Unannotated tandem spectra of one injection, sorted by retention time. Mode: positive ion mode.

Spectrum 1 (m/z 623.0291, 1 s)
289.939 5, 331.951 4, 351.961 4, 393.970 13, 413.973 10, 415.968 7, 455.983 15, 475.990 14, 477.989 26, 540.005 76, 541.007 10, 558.016 24, 559.021 5, 623.033 100

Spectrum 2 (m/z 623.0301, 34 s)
331.949 7, 351.958 4, 393.968 13, 413.975 7, 415.971 9, 455.988 10, 475.991 13, 477.990 26, 478.985 4, 540.004 76, 541.010 10, 558.017 20, 623.032 100

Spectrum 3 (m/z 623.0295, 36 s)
287.944 4, 331.953 6, 351.961 4, 393.969 18, 413.974 7, 415.970 8, 455.987 12, 457.983 4, 475.992 18, 477.988 28, 540.005 79, 541.010 10, 558.017 22, 623.033 100

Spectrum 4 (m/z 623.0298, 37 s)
289.942 5, 331.954 6, 351.958 4, 393.969 14, 413.975 8, 415.969 9, 455.985 17, 457.980 4, 475.991 16, 477.989 30, 540.006 84, 541.007 10, 558.016 24, 623.032 100

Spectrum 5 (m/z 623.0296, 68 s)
269.934 4, 290.927 5, 291.938 4, 331.951 10, 351.959 5, 393.968 14, 413.974 6, 415.971 12, 455.987 17, 457.981 6, 475.992 12, 477.990 35, 540.006 76, 541.011 7, 558.014 20, 623.032 100

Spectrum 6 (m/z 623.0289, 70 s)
289.943 4, 311.945 4, 331.953 6, 353.953 5, 393.967 13, 413.974 8, 415.970 9, 455.985 15, 457.984 4, 475.992 13, 477.989 26, 540.006 78, 541.009 12, 558.014 24, 623.032 100

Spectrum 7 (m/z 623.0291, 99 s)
289.942 5, 331.952 7, 351.961 5, 393.968 15, 413.974 10, 415.972 12, 416.965 5, 455.989 12, 457.980 4, 475.996 14, 477.987 32, 478.986 5, 540.005 90, 541.006 8, 558.016 26, 623.031 100

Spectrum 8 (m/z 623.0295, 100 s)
289.945 6, 331.952 6, 351.957 6, 393.968 15, 395.961 5, 413.975 8, 415.972 11, 455.987 15, 457.988 5, 475.992 19, 477.988 31, 478.984 4, 540.003 84, 541.010 10, 558.017 24, 559.020 5, 623.031 100

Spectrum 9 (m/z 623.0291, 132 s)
289.939 6, 331.955 4, 333.949 4, 393.969 16, 411.982 4, 413.976 10, 415.971 14, 455.991 13, 457.984 5, 475.994 17, 477.988 34, 540.006 90, 541.008 13, 558.015 22, 623.031 100

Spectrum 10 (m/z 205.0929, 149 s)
77.036 4, 90.045 4, 91.052 21, 115.050 43, 116.053 6, 117.055 31, 118.063 100, 128.046 4, 130.061 16, 131.070 4, 132.079 15, 133.986 4, 142.063 21, 143.070 34, 144.080 13, 146.058 18, 155.058 4, 170.058 8

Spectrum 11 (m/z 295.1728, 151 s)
70.064 34, 71.064 2, 83.059 3, 84.957 2, 88.076 4, 93.067 2, 107.047 100, 108.051 9, 112.085 14, 113.069 6, 121.063 3, 129.111 3, 206.114 4, 218.116 6, 236.122 3, 259.150 2, 277.164 8, 295.177 3

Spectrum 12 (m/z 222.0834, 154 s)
56.964 5, 65.039 9, 79.053 14, 82.026 9, 84.958 9, 91.040 5, 106.063 21, 107.045 5, 111.043 5, 119.035 30, 120.044 15, 131.052 6, 134.058 100, 135.062 9, 148.042 4, 168.921 5

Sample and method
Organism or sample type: Homo sapiens
Acquired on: maXis
Preparation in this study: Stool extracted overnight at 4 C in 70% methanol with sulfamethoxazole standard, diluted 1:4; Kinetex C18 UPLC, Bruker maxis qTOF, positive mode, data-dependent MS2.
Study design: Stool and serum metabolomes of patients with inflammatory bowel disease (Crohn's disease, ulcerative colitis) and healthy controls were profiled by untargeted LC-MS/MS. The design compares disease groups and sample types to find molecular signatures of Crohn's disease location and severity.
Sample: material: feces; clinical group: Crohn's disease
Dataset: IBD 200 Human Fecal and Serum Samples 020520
